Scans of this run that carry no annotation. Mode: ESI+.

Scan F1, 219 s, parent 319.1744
**above 30% of base peak** 319.1763
**10-30%** 261.1306 / 162.9488
**below 10%** 180.9604 / 317.1620 / 133.0748 / 145.0756 / 159.0927 / 157.0752 / 121.0734 / 123.0529 / 171.0931 / 299.1887 / 107.0552

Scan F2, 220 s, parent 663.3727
**above 30% of base peak** 663.3748 / 549.3360
**10-30%** 550.3414 / 239.1078 / 207.0797 / 661.3470 / 163.0494 / 177.0664 / 551.3467 / 660.4012 / 335.1750 / 319.0463
**below 10%** 283.1373 / 208.0792

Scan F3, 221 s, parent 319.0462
**above 30% of base peak** 186.9885 / 319.0467 / 100.0439
**10-30%** 155.0127 / 255.0984 / 154.0052 / 187.9948 / 72.0080
**below 10%** 188.9840 / 123.0372 / 116.0231 / 205.0015

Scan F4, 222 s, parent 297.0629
**above 30% of base peak** 100.0435 / 72.0075 / 148.9978
**below 10%** 163.0875 / 101.0492 / 157.0777 / 123.0536

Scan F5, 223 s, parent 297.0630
**above 30% of base peak** 100.0435 / 72.0075
**10-30%** 148.9968
**below 10%** 84.9263 / 95.0538 / 107.0550 / 125.0666 / 162.9480 / 147.0912 / 109.0330 / 121.0732 / 109.0706 / 254.2737 / 91.0203

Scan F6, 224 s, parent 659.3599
**above 30% of base peak** 207.0795 / 177.0657 / 283.1375
**10-30%** 208.0811 / 253.1246
**below 10%** 239.1073 / 163.0486 / 657.3468 / 319.0475 / 223.1128 / 269.1229 / 657.3039 / 657.2464 / 297.1488

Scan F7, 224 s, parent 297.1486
**above 30% of base peak** 297.1474
**10-30%** 148.9976
**below 10%** 100.0434 / 107.0555 / 105.0365 / 186.1110 / 122.0321 / 180.9629 / 149.1129 / 131.0573 / 165.0663 / 177.0646 / 109.0730 / 125.0295

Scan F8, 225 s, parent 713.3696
**above 30% of base peak** 337.1495 / 651.3310 / 369.1767 / 683.3561
**10-30%** 338.1512 / 652.3340 / 684.3586 / 370.1797
**below 10%** 713.3676 / 711.4388

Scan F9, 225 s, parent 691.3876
**above 30% of base peak** 207.0794 / 283.1379 / 177.0661
**10-30%** 239.1092 / 163.0488 / 253.1257
**below 10%** 284.1406 / 269.1205 / 208.0831 / 689.3743 / 359.1961 / 597.3213

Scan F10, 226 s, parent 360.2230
**above 30% of base peak** 237.1104
**10-30%** 315.1624 / 238.1133
**below 10%** 105.0388 / 159.0558 / 316.1671 / 209.1133

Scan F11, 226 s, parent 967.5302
**above 30% of base peak** 967.5298
**10-30%** 965.5133
**below 10%** 491.1850 / 492.1907 / 499.3236 / 719.4333 / 183.1139 / 185.0261 / 157.0252 / 723.3228 / 223.1486 / 964.4789 / 243.0844 / 131.0059

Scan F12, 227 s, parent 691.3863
**above 30% of base peak** 207.0798 / 283.1380 / 177.0663
**10-30%** 239.1082 / 163.0489 / 284.1400 / 253.1252 / 208.0825
**below 10%** 269.1210 / 359.1941 / 329.1819

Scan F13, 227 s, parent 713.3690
**above 30% of base peak** 337.1486 / 369.1766 / 651.3304 / 683.3556
**10-30%** 652.3349 / 684.3616 / 338.1497 / 370.1797
**below 10%** 711.4247 / 713.3615 / 413.2109 / 653.3348 / 215.1092 / 685.3674

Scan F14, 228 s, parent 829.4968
**above 30% of base peak** 829.4963
**10-30%** 499.3221 / 353.1482
**below 10%** 500.3242 / 827.4800 / 354.1517

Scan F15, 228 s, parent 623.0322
**above 30% of base peak** 623.0320 / 540.0035
**10-30%** 477.9857 / 558.0146 / 475.9900 / 393.9628 / 455.9817 / 413.9700
**below 10%** 415.9654 / 541.0035 / 351.9500 / 331.9429 / 289.9315 / 457.9791

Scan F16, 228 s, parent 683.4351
**above 30% of base peak** 683.4351 / 513.3389
**10-30%** 514.3435
**below 10%** 681.4246 / 337.1526 / 515.3440 / 681.3372 / 680.4214 / 193.0615 / 223.1489

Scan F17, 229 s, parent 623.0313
**above 30% of base peak** 623.0320 / 540.0043 / 477.9852
**10-30%** 558.0145 / 475.9899 / 393.9633 / 455.9817 / 413.9691 / 415.9647
**below 10%** 541.0063 / 331.9427 / 351.9507 / 457.9807 / 289.9287

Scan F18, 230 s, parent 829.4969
**above 30% of base peak** 829.4951 / 827.4795
**10-30%** 499.3197 / 353.1480 / 585.2858 / 826.4696
**below 10%** 497.3094 / 795.4520 / 825.4691 / 354.1507 / 797.4711 / 223.1501 / 794.4482

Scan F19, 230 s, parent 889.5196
**above 30% of base peak** 223.1517 / 249.1704 / 857.4921 / 499.3219 / 157.0248 / 183.1155 / 886.4930 / 123.0518 / 225.0935
**10-30%** 887.5078 / 500.3230 / 159.0929 / 163.0866 / 251.1127

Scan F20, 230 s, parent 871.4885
**above 30% of base peak** 157.0248 / 185.0233 / 249.0808 / 96.9962
**10-30%** 249.1689 / 223.1506 / 199.0395 / 869.4871 / 131.0078 / 183.1157 / 186.0258
**below 10%** 868.5121 / 161.0564 / 129.0255

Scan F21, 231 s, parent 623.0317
**above 30% of base peak** 623.0317 / 540.0040 / 477.9853
**10-30%** 558.0154 / 475.9890 / 393.9636 / 455.9828 / 415.9665 / 413.9696
**below 10%** 541.0049 / 331.9430 / 351.9504 / 289.9307 / 621.3618

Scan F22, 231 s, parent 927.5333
**above 30% of base peak** 927.5360
**10-30%** 925.5220
**below 10%** 451.1883 / 499.3171 / 924.5101 / 223.1519 / 193.1008 / 595.2698 / 833.4312 / 145.0753 / 452.1891 / 923.4799 / 797.4803 / 96.9957

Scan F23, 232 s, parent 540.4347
**above 30% of base peak** 294.2289 / 311.2571 / 312.2418 / 329.2677 / 212.1456 / 540.4354 / 293.2457
**10-30%** 100.0809 / 522.4227 / 328.2838 / 295.2303 / 91.0227 / 313.2472 / 537.3096

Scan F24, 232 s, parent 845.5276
**above 30% of base peak** 845.5293
**10-30%** 499.3209
**below 10%** 369.1778 / 843.5071 / 842.4910 / 500.3218 / 223.1472 / 249.1690 / 249.0818 / 370.1866 / 365.1514 / 843.3896 / 250.1738 / 183.1194

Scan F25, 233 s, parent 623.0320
**above 30% of base peak** 623.0316 / 540.0038
**10-30%** 477.9854 / 558.0153 / 475.9889 / 393.9631 / 455.9840 / 413.9701 / 415.9651
**below 10%** 541.0077 / 331.9423 / 351.9503 / 289.9301 / 457.9784

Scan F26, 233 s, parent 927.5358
**above 30% of base peak** 927.5341
**10-30%** 925.5192
**below 10%** 499.3191 / 451.1909 / 924.4995 / 185.0224 / 157.0226 / 223.1529 / 923.4965 / 129.0254 / 96.9955 / 479.1388 / 249.0767 / 497.3101

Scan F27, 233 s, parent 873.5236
**above 30% of base peak** 223.1508 / 403.1711 / 871.5071 / 155.0835 / 249.1691 / 293.1996 / 499.3205 / 183.1169 / 181.1005
**10-30%** 359.2476 / 413.2277 / 147.0909 / 577.3493 / 157.0267

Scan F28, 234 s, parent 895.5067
**above 30% of base peak** 895.5073
**10-30%** 893.4844
**below 10%** 499.3210 / 419.1586 / 500.3313 / 892.4668 / 157.0249 / 155.0835 / 249.1697 / 183.1158 / 185.0270 / 420.1633 / 96.9976 / 123.0528

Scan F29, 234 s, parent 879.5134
**above 30% of base peak** 879.5126
**10-30%** 403.1653
**below 10%** 499.3228 / 404.1693 / 877.4962 / 500.3259

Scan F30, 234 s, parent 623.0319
**above 30% of base peak** 623.0324 / 540.0034
**10-30%** 477.9842 / 558.0139 / 393.9627 / 475.9897 / 455.9825
**below 10%** 413.9698 / 415.9647 / 541.0078 / 331.9431 / 351.9501 / 621.4114 / 289.9313

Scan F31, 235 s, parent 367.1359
**above 30% of base peak** 267.0764
**10-30%** 177.0658 / 297.1573 / 268.0794
**below 10%** 207.0807 / 296.1504 / 156.0355 / 178.0699 / 283.1393 / 298.1606 / 282.1383 / 107.0545

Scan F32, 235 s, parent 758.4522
**above 30% of base peak** 337.1498 / 213.1405 / 374.2332 / 381.1762 / 134.0693
**10-30%** 185.1454 / 755.4565 / 375.2425 / 338.1549 / 292.1160 / 727.3823 / 382.1754 / 397.1726 / 207.0819

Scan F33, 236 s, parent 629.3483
**above 30% of base peak** 207.0794 / 283.1377 / 177.0659
**10-30%** 208.0833
**below 10%** 284.1412 / 178.0667 / 253.1262

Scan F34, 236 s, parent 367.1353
**above 30% of base peak** 267.0760 / 177.0658
**10-30%** 207.0802
**below 10%** 109.0705 / 268.0823 / 365.1862 / 365.2164 / 154.9575 / 178.0702 / 134.0768 / 95.0545 / 123.0537 / 79.0214

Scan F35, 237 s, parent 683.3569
**above 30% of base peak** 337.1494
**10-30%** 683.3561 / 369.1769 / 338.1524

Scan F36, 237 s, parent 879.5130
**above 30% of base peak** 879.5134
**10-30%** 403.1659
**below 10%** 877.4968 / 499.3252 / 404.1689 / 635.3072 / 405.1799 / 500.3220 / 876.4944 / 636.3117

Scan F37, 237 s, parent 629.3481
**above 30% of base peak** 207.0792 / 177.0661 / 283.1379
**below 10%** 208.0815 / 284.1374 / 178.0701

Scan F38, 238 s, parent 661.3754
**above 30% of base peak** 207.0794 / 283.1377 / 177.0657
**below 10%** 284.1405 / 208.0822 / 253.1252

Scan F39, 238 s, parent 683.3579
**above 30% of base peak** 337.1492
**10-30%** 683.3564 / 369.1778 / 338.1510
**below 10%** 680.4149 / 681.3971

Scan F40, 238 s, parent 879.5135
**above 30% of base peak** 879.5118 / 877.4975
**10-30%** 403.1652
**below 10%** 635.3059 / 404.1703 / 499.3233 / 636.3076 / 876.4966 / 875.4886 / 101.0289 / 481.3127 / 769.4571 / 547.2523 / 497.3127

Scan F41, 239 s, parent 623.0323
**above 30% of base peak** 621.4180 / 623.0314 / 540.0035
**10-30%** 477.9849 / 558.0149 / 475.9891 / 393.9628 / 455.9836
**below 10%** 413.9704 / 415.9663 / 331.9435 / 541.0066 / 351.9513 / 289.9294

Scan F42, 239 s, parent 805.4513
**above 30% of base peak** 805.4510
**10-30%** 769.4746 / 499.3210
**below 10%** 770.4749 / 500.3249 / 803.4387 / 609.4016 / 771.4783 / 183.1168 / 501.3331 / 383.2419 / 803.3864 / 455.2982 / 610.3925

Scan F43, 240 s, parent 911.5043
**above 30% of base peak** 911.5015
**10-30%** 909.4908 / 797.4715
**below 10%** 563.2744 / 798.4878 / 337.1478 / 908.5007 / 651.3329 / 96.9961 / 157.0235 / 637.3981 / 185.0227 / 651.4159 / 283.1358

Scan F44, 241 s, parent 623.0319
**above 30% of base peak** 621.4182 / 623.0320 / 540.0035
**10-30%** 477.9849 / 558.0148 / 393.9624 / 475.9890
**below 10%** 455.9816 / 413.9702 / 415.9655 / 331.9436 / 541.0059

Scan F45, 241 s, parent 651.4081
**above 30% of base peak** 651.4059
**10-30%** 499.3208 / 649.3895
**below 10%** 648.4153 / 649.3077 / 500.3234 / 648.3745 / 648.3435 / 139.0464 / 145.0768 / 233.1050 / 133.0725 / 157.0769 / 249.1324

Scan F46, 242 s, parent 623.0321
**above 30% of base peak** 623.0315 / 621.4186 / 540.0045 / 477.9848
**10-30%** 558.0148 / 475.9887 / 393.9632 / 455.9827 / 415.9660 / 331.9427
**below 10%** 413.9692 / 541.0050 / 289.9314 / 351.9514

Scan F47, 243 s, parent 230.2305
**above 30% of base peak** 228.2512
**10-30%** 230.2304 / 212.2171

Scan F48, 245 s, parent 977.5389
**above 30% of base peak** 157.0250 / 185.0240 / 249.0816 / 96.9960
**10-30%** 199.0406
**below 10%** 183.1136 / 249.1673 / 186.0263 / 223.1518 / 158.0271 / 116.9891 / 131.0075 / 139.0130 / 225.0949

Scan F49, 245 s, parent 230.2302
**above 30% of base peak** 228.2502
**10-30%** 230.2292
**below 10%** 212.2232 / 150.9138 / 147.9534 / 109.0698 / 149.9151 / 157.0467 / 179.0182

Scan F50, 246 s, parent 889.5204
**above 30% of base peak** 249.1689 / 225.0942 / 223.1510 / 547.3605 / 515.3348 / 183.1158 / 497.3222 / 251.1117
**10-30%** 359.2502 / 479.3095 / 565.3722 / 123.0519 / 341.2397 / 333.1956

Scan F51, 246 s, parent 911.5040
**above 30% of base peak** 911.5031
**10-30%** 797.4746
**below 10%** 751.4250 / 637.3933 / 595.3476 / 798.4749 / 481.3076 / 909.4951 / 752.4268 / 339.1298 / 583.3120 / 638.3977 / 596.3476 / 527.2446

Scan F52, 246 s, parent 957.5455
**above 30% of base peak** 957.5450 / 955.5289
**10-30%** 925.5204 / 157.0249 / 923.4979
**below 10%** 185.0226 / 96.9964 / 954.5160 / 223.1503 / 481.2022 / 924.4952 / 953.5169 / 249.1705 / 449.1759

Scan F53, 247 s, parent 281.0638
**above 30% of base peak** 165.9547 / 147.9962 / 166.9615 / 223.0171
**10-30%** 182.9828
**below 10%** 190.0363 / 167.9503 / 224.0202 / 148.9992 / 181.9868 / 167.9684 / 173.0068

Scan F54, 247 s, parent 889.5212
**above 30% of base peak** 223.1503 / 249.1697 / 225.0934 / 183.1181 / 887.4652 / 497.3225 / 547.3573 / 341.2348 / 205.1370 / 155.0809 / 251.1102
**10-30%** 359.2511 / 231.1568 / 123.0514

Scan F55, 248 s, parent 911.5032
**above 30% of base peak** 911.5040
**10-30%** 909.4835 / 797.4736
**below 10%** 637.4009 / 481.3154 / 96.9953 / 595.3423 / 101.0272 / 339.1319 / 751.4185 / 337.1583 / 157.0232 / 798.4807 / 223.1500

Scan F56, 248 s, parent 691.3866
**above 30% of base peak** 207.0798 / 283.1374 / 177.0658
**10-30%** 284.1411
**below 10%** 253.1256 / 208.0822 / 239.1079 / 315.1647 / 313.1488

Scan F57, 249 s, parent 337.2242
**above 30% of base peak** 337.2246
**10-30%** 335.2087
**below 10%** 127.0098 / 317.1982 / 121.0708 / 279.1805 / 129.0262 / 247.1871 / 105.0396 / 318.2009 / 335.1656 / 167.9706 / 133.0723 / 159.0925

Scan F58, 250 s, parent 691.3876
**above 30% of base peak** 689.5201 / 207.0797 / 283.1370 / 177.0666
**below 10%** 577.3713 / 253.1258 / 208.0798 / 163.0495 / 350.0875 / 239.1073 / 269.1226 / 689.4137 / 284.1378 / 689.3860

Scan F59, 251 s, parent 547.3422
**above 30% of base peak** 547.3421
**below 10%** 290.1939 / 507.3013 / 295.1907 / 545.2900 / 487.3166 / 151.0481 / 325.2240 / 95.0517 / 544.4208 / 109.0697 / 123.0515 / 337.2159 / 337.1582

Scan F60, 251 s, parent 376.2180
**above 30% of base peak** 237.1106 / 315.1630
**10-30%** 238.1142 / 373.1264 / 105.0393
**below 10%** 159.0572 / 355.1146 / 316.1692

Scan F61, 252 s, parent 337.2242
**above 30% of base peak** 337.2248
**10-30%** 177.0660 / 335.2075
**below 10%** 207.0770 / 127.0082 / 295.0042 / 317.1621 / 276.9883 / 129.0240 / 185.1102 / 123.0528 / 147.0919 / 109.0364 / 93.0385

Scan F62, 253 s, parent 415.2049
**above 30% of base peak** 119.0565
**10-30%** 391.1399 / 409.1501 / 107.0556 / 135.0534
**below 10%** 120.0600 / 373.1266 / 355.1171 / 337.1092 / 91.0203 / 413.2393

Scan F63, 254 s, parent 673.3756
**above 30% of base peak** 207.0795 / 283.1377 / 177.0659
**10-30%** 208.0821
**below 10%** 284.1397 / 253.1260 / 178.0679

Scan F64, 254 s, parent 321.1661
**above 30% of base peak** 177.0657 / 273.2072 / 207.0799
**10-30%** 255.1955 / 147.0907 / 274.2099 / 319.1763
**below 10%** 253.1273 / 256.1975 / 178.0685 / 283.1361 / 109.0707 / 159.0912 / 160.0965

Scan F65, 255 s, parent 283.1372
**above 30% of base peak** 177.0669
**10-30%** 207.0784 / 178.0674
**below 10%** 121.0728 / 162.9535 / 223.1142 / 277.0945 / 219.1563 / 147.0899 / 165.9551 / 163.0237 / 207.9702 / 221.1689 / 149.1068

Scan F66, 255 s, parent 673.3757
**above 30% of base peak** 207.0795 / 177.0665 / 283.1378
**10-30%** 208.0821
**below 10%** 284.1396 / 178.0680

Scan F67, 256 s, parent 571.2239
**above 30% of base peak** 571.2238 / 553.2131
**10-30%** 128.0905 / 554.2144 / 391.1666 / 392.1638
**below 10%** 189.0421 / 337.1540 / 175.0250 / 217.0396 / 273.0712 / 336.1449 / 365.1522 / 461.1358

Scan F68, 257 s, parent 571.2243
**above 30% of base peak** 571.2240 / 553.2132
**10-30%** 128.0900 / 554.2150 / 391.1660 / 175.0249 / 392.1642 / 189.0424 / 337.1528
**below 10%** 217.0396 / 365.1501 / 336.1438 / 273.0717 / 461.1384

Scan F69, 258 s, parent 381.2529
**above 30% of base peak** 381.2523 / 171.0401
**below 10%** 173.0572 / 343.1267 / 172.0428 / 93.0362 / 379.2249 / 123.0509 / 151.0472 / 379.2711 / 355.1159 / 97.0707 / 177.1074 / 84.9267

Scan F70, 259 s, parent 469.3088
**above 30% of base peak** 469.3092 / 259.1001
**below 10%** 171.0405 / 260.1019 / 261.1163 / 173.0558

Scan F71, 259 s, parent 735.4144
**above 30% of base peak** 207.0795 / 283.1378 / 177.0661
**10-30%** 359.1939 / 284.1396 / 329.1830
**below 10%** 208.0823 / 253.1251

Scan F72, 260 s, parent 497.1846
**above 30% of base peak** 335.1372 / 497.1845
**10-30%** 336.1402 / 437.1637 / 333.1210
**below 10%** 438.1667 / 457.1712 / 266.0750

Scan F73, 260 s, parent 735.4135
**above 30% of base peak** 207.0793 / 283.1373 / 177.0661
**10-30%** 359.1943 / 284.1400
**below 10%** 208.0822 / 253.1246

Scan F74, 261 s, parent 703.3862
**above 30% of base peak** 207.0794 / 283.1371 / 177.0658
**10-30%** 208.0828
**below 10%** 284.1423 / 359.1955 / 253.1266

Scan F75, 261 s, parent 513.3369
**above 30% of base peak** 513.3369 / 303.1287
**10-30%** 215.0706
**below 10%** 171.0401 / 304.1328 / 365.2555 / 217.0832 / 173.0558 / 305.1458 / 511.2821 / 449.0979 / 177.0645

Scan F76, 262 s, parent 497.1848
**above 30% of base peak** 335.1376 / 497.1849
**10-30%** 336.1405 / 437.1644
**below 10%** 333.1217 / 438.1676 / 266.0756 / 457.1714

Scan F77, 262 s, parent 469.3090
**above 30% of base peak** 469.3091 / 259.0999
**10-30%** 215.0699
**below 10%** 260.1024 / 261.1156 / 217.0862

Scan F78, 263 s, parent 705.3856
**above 30% of base peak** 705.3850
**10-30%** 207.0788
**below 10%** 283.1373 / 177.0655 / 591.3842 / 703.3830 / 359.2052 / 702.4116 / 284.1370 / 208.0856 / 223.1517 / 592.4077 / 391.1339 / 337.0984

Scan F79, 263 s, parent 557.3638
**above 30% of base peak** 557.3642
**10-30%** 347.1570 / 259.1001
**below 10%** 215.0701 / 261.1146 / 217.0845 / 348.1615 / 171.0415 / 303.1300 / 260.1031 / 453.3164 / 555.2971 / 365.2585 / 349.1702

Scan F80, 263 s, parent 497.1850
**above 30% of base peak** 335.1375 / 497.1847
**10-30%** 336.1407 / 437.1643
**below 10%** 333.1221 / 438.1671 / 266.0744

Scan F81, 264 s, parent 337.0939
**above 30% of base peak** 337.0945
**10-30%** 335.2064
**below 10%** 175.1022 / 167.9736 / 123.0885 / 268.1067 / 319.2124 / 121.0707 / 123.0520 / 285.0542 / 149.1071 / 177.0648 / 121.0350 / 91.0211

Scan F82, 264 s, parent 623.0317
**above 30% of base peak** 623.0322 / 540.0040 / 477.9848
**10-30%** 558.0153 / 393.9632 / 475.9887 / 455.9831 / 413.9692
**below 10%** 541.0075 / 415.9661 / 331.9450 / 289.9301 / 351.9501 / 457.9785

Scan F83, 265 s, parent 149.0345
**above 30% of base peak** 105.0029 / 77.0031
**10-30%** 149.0365
**below 10%** 106.0054 / 95.0164 / 123.9854 / 79.0208 / 78.0077

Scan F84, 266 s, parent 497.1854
**above 30% of base peak** 335.1377 / 497.1845
**10-30%** 336.1401 / 437.1649 / 333.1220
**below 10%** 438.1665 / 457.1714 / 177.0657

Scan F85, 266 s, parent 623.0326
**above 30% of base peak** 623.0317 / 540.0047
**10-30%** 477.9861 / 558.0151 / 393.9625 / 475.9907 / 455.9828
**below 10%** 413.9706 / 415.9658 / 331.9436 / 541.0056 / 457.9778 / 351.9506

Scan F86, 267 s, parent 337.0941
**above 30% of base peak** 337.0944
**10-30%** 335.2079 / 95.0528 / 145.0746
**below 10%** 107.0533 / 105.0408 / 165.0307 / 121.0720 / 175.1249 / 165.1053 / 97.0335 / 163.0897 / 221.0960 / 149.1134

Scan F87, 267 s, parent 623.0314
**above 30% of base peak** 623.0318 / 540.0030
**10-30%** 477.9855 / 558.0156 / 455.9826 / 475.9895 / 393.9630
**below 10%** 413.9711 / 415.9668 / 331.9426 / 541.0072 / 351.9512 / 457.9799 / 373.9552

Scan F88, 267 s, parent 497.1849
**above 30% of base peak** 335.1376 / 497.1848
**10-30%** 336.1419 / 437.1625 / 177.0664
**below 10%** 333.1209 / 207.0787 / 266.0760 / 438.1677

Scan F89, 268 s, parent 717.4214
**above 30% of base peak** 717.4201 / 603.3861
**10-30%** 604.3896 / 481.3105
**below 10%** 389.2213 / 715.4059 / 605.3898 / 333.1554 / 390.2272 / 482.3143

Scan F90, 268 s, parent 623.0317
**above 30% of base peak** 623.0319 / 540.0039 / 477.9842
**10-30%** 558.0164 / 475.9890 / 455.9813 / 393.9632 / 413.9691 / 415.9665 / 331.9430
**below 10%** 541.0070 / 351.9516 / 289.9297 / 373.9564

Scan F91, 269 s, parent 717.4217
**above 30% of base peak** 717.4191 / 603.3874
**10-30%** 604.3903 / 371.1848 / 715.3912 / 367.1446 / 335.2098 / 389.2167 / 387.1978 / 715.4803
**below 10%** 481.3102 / 367.2394 / 223.1525 / 605.3956

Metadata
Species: Cyanobacteria
MS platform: maXis
Sample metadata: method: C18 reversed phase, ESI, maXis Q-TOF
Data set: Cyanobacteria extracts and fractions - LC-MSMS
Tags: Cyanobacteria
